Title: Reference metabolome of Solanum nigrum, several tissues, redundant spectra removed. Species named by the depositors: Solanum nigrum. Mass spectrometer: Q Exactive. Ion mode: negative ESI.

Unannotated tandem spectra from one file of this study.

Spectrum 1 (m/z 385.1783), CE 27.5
strong (>30%): 311.2227
medium (5-30%): 59.0137 61.9883 181.1226 270.1828 293.2116 312.2266
weak (<5%): 86.0259 121.9762 207.7804

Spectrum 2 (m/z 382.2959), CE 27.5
strong (>30%): 59.0138

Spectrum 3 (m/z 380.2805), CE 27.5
strong (>30%): 59.0138

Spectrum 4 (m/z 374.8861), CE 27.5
strong (>30%): 272.8541 303.8271 314.8647
medium (5-30%): 263.8488 287.8413 290.8648 304.3277 304.8260 315.8652 332.8750

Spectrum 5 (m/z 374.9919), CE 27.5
strong (>30%): 59.0138 217.0028
medium (5-30%): 174.9923 374.9917
weak (<5%): 218.0066

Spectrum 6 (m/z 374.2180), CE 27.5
strong (>30%): 61.9883

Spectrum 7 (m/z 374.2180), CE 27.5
strong (>30%): 61.9883

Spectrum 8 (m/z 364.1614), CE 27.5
strong (>30%): 59.0138 61.9883 304.1659
medium (5-30%): 60.0170 219.0701 220.0700 288.1354 303.1638 305.1628
weak (<5%): 61.0181

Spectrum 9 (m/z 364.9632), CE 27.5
strong (>30%): 61.9883 222.9519
medium (5-30%): 59.0138 180.9415
weak (<5%): 206.9744

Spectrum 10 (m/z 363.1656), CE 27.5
strong (>30%): 59.0138

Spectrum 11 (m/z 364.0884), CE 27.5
strong (>30%): 61.9883
medium (5-30%): 146.0823
weak (<5%): 277.1230

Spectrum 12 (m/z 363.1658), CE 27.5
strong (>30%): 59.0138
medium (5-30%): 96.9601

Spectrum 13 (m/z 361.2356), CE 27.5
strong (>30%): 279.2327
medium (5-30%): 59.0137 280.2360 361.2362

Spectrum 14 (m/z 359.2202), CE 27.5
strong (>30%): 277.2170
medium (5-30%): 59.0138 278.2201 359.2198

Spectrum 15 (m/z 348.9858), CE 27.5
strong (>30%): 61.9883 206.9743
medium (5-30%): 207.9756
weak (<5%): 205.9968

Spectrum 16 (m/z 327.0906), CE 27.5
strong (>30%): 153.0743 197.0640
medium (5-30%): 163.0769 198.0677
weak (<5%): 171.1025

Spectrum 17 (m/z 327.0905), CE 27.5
strong (>30%): 153.0743 197.0640
medium (5-30%): 71.0138 102.9858 109.0119 163.0765 198.0673 211.1338 283.1335
weak (<5%): 154.0783

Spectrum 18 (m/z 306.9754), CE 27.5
strong (>30%): 61.9883 164.9638
medium (5-30%): 136.9400 178.9503 206.9744 306.9736

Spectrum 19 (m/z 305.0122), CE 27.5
strong (>30%): 68.9957 112.9856
medium (5-30%): 115.0037 133.0142

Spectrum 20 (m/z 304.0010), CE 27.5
strong (>30%): 61.9882 263.8488
medium (5-30%): 161.9894 204.8970 241.8808 264.8475 304.0000
weak (<5%): 204.0002

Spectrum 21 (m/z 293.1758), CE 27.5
strong (>30%): 220.1466 221.1543 236.1051
medium (5-30%): 71.0138 192.1154 205.1232 222.1577 237.1089 293.1760
weak (<5%): 177.0919

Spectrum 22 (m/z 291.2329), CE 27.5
strong (>30%): 291.2327
weak (<5%): 51.9968 59.0137 61.9882 93.0398 185.2384 209.0107

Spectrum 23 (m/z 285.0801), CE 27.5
strong (>30%): 153.0742 197.0639
medium (5-30%): 71.0138 135.0452 154.0777 179.0348 198.0673 211.1334
weak (<5%): 163.0763

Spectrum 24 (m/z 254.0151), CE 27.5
strong (>30%): 61.9883

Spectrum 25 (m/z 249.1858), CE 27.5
strong (>30%): 249.1857
weak (<5%): 53.0667 59.0137 205.1956 231.1746

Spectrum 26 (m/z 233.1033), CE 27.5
strong (>30%): 149.0094 217.0719 233.1031
medium (5-30%): 74.9907 134.9939 218.0732
weak (<5%): 59.0138

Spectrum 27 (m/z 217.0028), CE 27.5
strong (>30%): 59.0138
medium (5-30%): 174.9924 217.0028

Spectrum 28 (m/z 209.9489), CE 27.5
strong (>30%): 61.9883 209.9488

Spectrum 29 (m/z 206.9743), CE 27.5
strong (>30%): 61.9883
medium (5-30%): 206.9743

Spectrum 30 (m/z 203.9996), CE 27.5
strong (>30%): 61.9883
weak (<5%): 59.0138
